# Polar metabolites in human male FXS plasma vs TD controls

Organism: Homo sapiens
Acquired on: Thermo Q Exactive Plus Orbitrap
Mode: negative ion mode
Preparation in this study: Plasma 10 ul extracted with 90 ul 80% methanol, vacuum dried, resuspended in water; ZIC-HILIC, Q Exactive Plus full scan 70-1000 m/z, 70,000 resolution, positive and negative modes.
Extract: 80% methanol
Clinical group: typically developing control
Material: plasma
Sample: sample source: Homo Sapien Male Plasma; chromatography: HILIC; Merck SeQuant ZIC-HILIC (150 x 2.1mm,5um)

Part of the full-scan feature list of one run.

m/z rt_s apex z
218.068 130 1.1e5 -
259.028 130 8.8e4 -
264.100 130 8.2e4 -
409.208 130 7.9e4 -
452.279 131 6.6e5 1
461.268 131 3.3e5 1
225.059 131 3.1e5 -
504.310 131 2.7e5 1
550.316 131 2.5e5 1
555.342 131 2.0e5 -
474.263 131 2.0e5 1
602.310 131 1.9e5 1
431.219 131 1.7e5 -
520.342 131 1.6e5 -
492.250 131 1.6e5 -
508.342 131 1.2e5 -
523.363 131 1.2e5 -
387.185 131 1.0e5 -
490.295 131 8.8e4 -
579.315 131 8.5e4 -
566.346 131 7.7e4 -
357.265 131 7.1e4 -
517.244 131 6.8e4 -
460.258 132 5.8e5 -
152.995 132 5.5e5 -
540.331 132 5.1e5 1
78.958 132 4.9e5 -
570.342 132 3.3e5 1
159.102 132 2.4e5 -
180.019 132 2.3e5 -
225.571 132 1.6e5 -
137.940 132 9.3e4 -
506.326 132 7.4e4 -
468.250 132 4.2e5 1
503.302 132 1.1e5 -
455.219 132 9.1e4 -
327.160 132 7.0e4 -
163.075 133 6.7e5 -
107.049 133 1.6e5 -
200.129 133 8.8e4 -
554.311 133 6.4e5 1
464.278 133 5.2e5 1
407.221 133 3.8e5 1
578.311 133 2.7e5 -
542.309 133 2.2e5 1
229.108 133 2.1e5 -
446.291 133 1.4e5 1
423.252 133 1.4e5 -
419.257 133 1.4e5 -
542.346 133 1.2e5 -
395.221 133 1.2e5 -
225.064 133 9.1e4 -
325.238 133 8.8e4 -
323.223 133 8.5e4 -
288.620 133 8.1e4 -
413.218 133 7.8e4 -
521.386 133 7.8e4 -
240.981 135 2.2e5 -
230.013 135 1.3e5 -
79.956 135 1.2e5 -
177.055 135 8.3e4 -
299.186 135 1.4e5 -
204.981 136 4.6e5 -
229.035 136 3.3e5 -
167.034 136 2.8e5 -
109.028 136 2.0e5 -
465.250 136 1.7e5 1
391.226 136 1.7e5 1
97.003 136 1.1e5 -
343.131 136 9.3e4 -
331.130 136 9.1e4 -
528.295 136 6.0e5 1
309.207 136 5.1e5 1
230.997 136 4.1e5 -
381.205 136 3.4e5 1
317.067 136 2.2e5 -
415.226 136 1.2e5 -
349.239 136 9.5e4 -
343.213 136 6.8e4 -
291.125 137 6.4e5 2
221.104 137 5.7e5 -
161.986 137 4.2e5 -
242.176 137 3.4e5 1
154.099 137 2.7e5 -
190.050 137 1.9e5 -
201.089 137 1.1e5 -
166.017 137 1.0e5 -
132.867 137 9.5e4 -
161.060 137 9.5e4 -
209.082 137 9.3e4 -
287.023 138 6.4e5 1
583.257 138 4.2e5 1
263.129 138 4.2e5 -
488.193 138 8.6e4 1
129.091 139 7.1e5 -
262.620 139 2.8e5 -
229.144 139 2.2e5 -
331.192 139 1.8e5 1
151.039 139 1.4e5 -
297.171 139 1.3e5 -
169.051 139 1.2e5 -
207.066 139 1.2e5 -
218.082 139 1.0e5 -
205.050 139 9.5e4 -
229.537 139 8.1e4 -
158.054 139 7.9e4 -
229.941 139 6.8e4 -
329.176 139 1.9e5 -
415.140 139 1.4e5 -
331.176 140 3.2e5 -
176.082 140 1.3e5 -
234.109 140 1.1e5 -
108.032 140 1.1e5 -
147.055 140 9.2e4 -
188.093 140 8.8e4 -
341.281 140 8.1e4 -
106.036 140 8.1e4 -
333.207 140 8.1e4 -
84.942 140 6.4e4 -
514.285 141 2.0e5 -
285.207 141 1.3e5 -
387.166 141 1.1e5 -
515.287 141 1.1e5 -
263.122 141 7.7e4 -
243.171 141 6.9e4 -
241.108 141 6.5e4 -
269.151 142 4.4e5 1
207.012 142 4.3e5 -
402.213 142 1.6e5 -
187.133 142 1.4e5 -
447.130 142 1.3e5 -
156.066 142 1.1e5 -
265.072 142 8.1e4 -
277.129 142 7.6e4 -
294.179 142 6.7e4 -
238.128 142 1.8e5 -
182.045 143 4.5e5 -
425.231 143 3.3e5 1
528.264 143 3.0e5 1
171.102 143 2.6e5 -
215.092 143 2.1e5 -
232.059 143 1.9e5 -
138.055 143 1.1e5 -
259.119 143 1.1e5 -
183.102 143 1.0e5 -
307.192 143 9.7e4 -
99.044 143 9.3e4 -
195.138 143 9.2e4 -
249.186 143 7.0e4 -
273.171 143 6.5e4 -
283.192 143 2.2e5 -
462.178 143 1.1e5 -
397.169 143 1.1e5 -
431.230 143 9.2e4 -
295.192 143 8.2e4 -
611.381 143 7.6e4 -
411.203 143 7.1e4 -
513.271 143 6.3e4 -
133.058 145 3.1e5 -
223.134 145 2.9e5 1
327.218 145 1.6e5 1
301.121 145 1.4e5 -
199.097 145 1.2e5 -
439.161 145 1.2e5 -
325.201 145 1.2e5 -
197.082 145 8.9e4 -
152.034 145 8.8e4 -
261.134 145 8.6e4 -
427.198 145 7.7e4 -
271.155 145 7.4e4 -
227.093 145 7.1e4 -
236.093 145 2.4e5 -
455.230 145 1.9e5 -
323.187 145 1.6e5 1
549.199 145 1.2e5 -
407.281 145 1.2e5 -
447.275 145 1.1e5 -
511.291 145 1.1e5 1
302.661 145 1.0e5 -
286.115 145 1.0e5 -
266.116 145 9.5e4 -
489.271 145 8.3e4 -
249.113 145 7.8e4 -
281.176 145 7.7e4 -
481.246 145 7.3e4 -
443.156 146 3.6e5 1
378.242 146 3.3e5 1
463.307 146 3.3e5 -
107.037 146 2.2e5 -
339.109 146 1.8e5 -
177.041 146 1.5e5 -
215.959 146 1.3e5 -
137.071 146 1.2e5 -
321.171 146 1.2e5 -
227.129 146 1.2e5 -
98.035 146 1.2e5 -
187.097 146 1.1e5 -
165.066 146 1.1e5 -
124.016 146 1.0e5 -
149.054 146 1.0e5 -
218.068 146 9.9e4 -
347.163 146 9.9e4 -
212.057 146 9.3e4 -
155.070 146 8.0e4 -
350.210 146 7.8e4 -
175.024 146 7.7e4 -
136.014 146 7.6e4 -
269.176 146 7.3e4 -
539.251 146 4.5e5 1
525.271 146 1.8e5 1
610.360 146 1.6e5 1
221.074 146 1.5e5 -
376.226 146 1.5e5 1
627.376 146 1.3e5 1
257.176 146 9.7e4 -
255.160 147 1.9e5 1
161.899 147 9.9e4 -
847.589 147 6.7e4 -
345.156 148 6.4e4 -
122.897 149 5.8e5 -
222.897 149 3.1e5 -
123.901 149 1.3e5 -
127.075 149 1.2e5 -
94.992 149 1.1e5 -
226.891 149 1.1e5 -
139.039 149 9.9e4 -
144.066 149 6.8e4 -
224.894 150 3.2e5 -
173.990 150 1.9e5 -
166.887 150 1.8e5 -
188.002 152 3.8e5 -
206.996 152 2.6e5 -
203.997 152 2.3e5 -
252.039 152 2.1e5 -
166.050 152 9.0e4 -
100.984 152 7.6e4 -
196.010 152 6.9e4 -
168.049 152 6.7e4 -
146.024 153 1.3e5 -
247.929 153 6.7e4 -
237.535 153 1.4e5 -
131.070 155 1.7e5 -
171.011 155 1.5e5 -
113.023 156 5.5e5 -
79.956 156 1.7e5 -
136.047 156 9.2e4 -
100.998 156 8.8e4 -
121.003 156 8.6e4 -
94.976 156 7.0e4 -
90.026 156 6.9e4 -
266.018 157 7.4e5 2
237.033 157 5.4e5 -
165.055 157 1.2e5 -
89.036 157 7.3e4 -
209.068 159 9.8e4 -
150.041 159 8.6e4 -
140.071 159 8.1e4 -
127.039 159 7.0e4 -
138.019 160 1.1e5 -
107.049 160 9.6e4 -
136.990 160 9.3e4 -
233.067 160 7.6e4 -
133.991 160 7.6e4 -
151.039 162 2.2e5 -
119.034 162 1.0e5 -
241.120 162 9.0e4 -
267.015 162 6.6e4 -
95.024 163 6.6e5 -
149.046 163 6.3e5 -
189.077 163 6.2e5 -
173.082 163 5.6e5 -
138.066 163 5.6e5 -
125.034 163 5.2e5 -
94.003 163 4.8e5 -
76.003 163 4.8e5 -
184.062 163 4.6e5 -
108.055 163 4.5e5 -
123.019 163 3.8e5 -
97.039 163 3.8e5 -
134.071 163 3.8e5 -
150.030 163 3.7e5 -
161.082 163 3.6e5 -
138.030 163 3.4e5 -
111.055 163 3.4e5 -
135.066 163 3.1e5 -
165.077 163 3.1e5 -
96.008 163 3.1e5 -
162.078 163 3.0e5 -
152.046 163 3.0e5 -
203.093 163 3.0e5 -
196.062 163 2.8e5 -
147.030 163 2.7e5 -
98.035 163 2.5e5 -
139.050 163 2.3e5 -
169.051 163 2.2e5 -
97.003 163 2.2e5 -
148.062 163 2.1e5 -
115.014 163 2.0e5 -
137.046 163 1.9e5 -
151.061 163 1.9e5 -
230.105 163 1.9e5 -
205.073 163 1.8e5 -
104.024 163 1.7e5 -
118.003 163 1.7e5 -
199.073 163 1.7e5 -
115.050 163 1.7e5 -
123.030 163 1.7e5 -
241.084 163 1.7e5 -
94.040 163 1.6e5 -
140.045 163 1.6e5 -
176.082 163 1.5e5 -
100.003 163 1.5e5 -
79.029 163 1.5e5 -
84.019 163 1.4e5 -
217.073 163 1.4e5 -
201.089 163 1.4e5 -
141.066 163 1.4e5 -
189.041 163 1.4e5 -
218.068 163 1.3e5 -
108.032 163 1.3e5 -
232.084 163 1.3e5 -
172.051 163 1.3e5 -
190.061 163 1.3e5 -
158.054 163 1.3e5 -
117.045 163 1.3e5 -
76.987 163 1.3e5 -
172.070 163 1.2e5 -
149.054 163 1.2e5 -
137.939 163 1.2e5 -
126.030 163 1.2e5 -
137.071 163 1.2e5 -
170.046 163 1.1e5 -
212.057 163 1.1e5 -
93.045 163 1.1e5 -
95.060 163 1.1e5 -
149.082 163 1.0e5 -
144.019 163 1.0e5 -
267.100 163 1.0e5 -
141.029 163 1.0e5 -
160.070 163 9.9e4 -
197.057 163 9.3e4 -
127.014 163 8.9e4 -
215.056 163 8.5e4 -
165.066 163 8.0e4 -
207.088 163 7.8e4 -
153.066 163 7.5e4 -
146.046 163 7.5e4 -
162.041 163 7.4e4 -
219.088 163 7.4e4 -
208.062 163 7.1e4 -
164.065 163 7.1e4 -
271.095 163 7.1e4 -
199.098 163 6.9e4 -
74.989 165 6.4e5 -
94.029 165 2.7e5 -
93.000 165 2.6e5 -
230.997 165 1.7e5 -
211.083 165 1.4e5 -
187.073 165 1.1e5 -
96.044 165 9.7e4 -
73.016 165 8.0e4 -
195.066 165 7.6e4 -
215.068 165 7.0e4 -
217.084 165 6.9e4 -
92.020 166 1.9e5 -
93.018 166 1.4e5 -
165.055 166 1.0e5 -
367.104 166 6.9e4 -
130.050 168 8.5e4 -
103.998 168 7.4e4 -
109.028 170 5.6e5 -
189.985 170 8.5e4 -
174.961 170 6.7e4 -
195.905 173 1.3e5 -
123.901 173 8.9e4 -
98.948 175 1.1e5 -
172.070 175 9.9e4 -
144.019 175 9.7e4 -
187.006 175 8.5e4 -
154.086 175 7.7e4 -
154.983 175 7.3e4 -
162.019 175 7.0e4 -
206.068 175 6.5e4 -
189.089 175 6.4e4 -
236.025 176 1.1e5 -
127.075 176 1.0e5 -
148.039 176 9.0e4 -
129.038 176 8.2e4 -
238.969 178 4.4e5 1
97.065 179 1.3e5 -
249.007 179 1.3e5 -
190.054 179 8.5e4 -
145.061 179 6.7e4 -
134.060 180 1.6e5 -
246.028 180 1.2e5 -
121.059 180 8.7e4 -
192.981 182 6.8e5 -
263.104 182 6.0e5 -
101.060 182 3.8e5 -
94.003 182 3.7e5 -
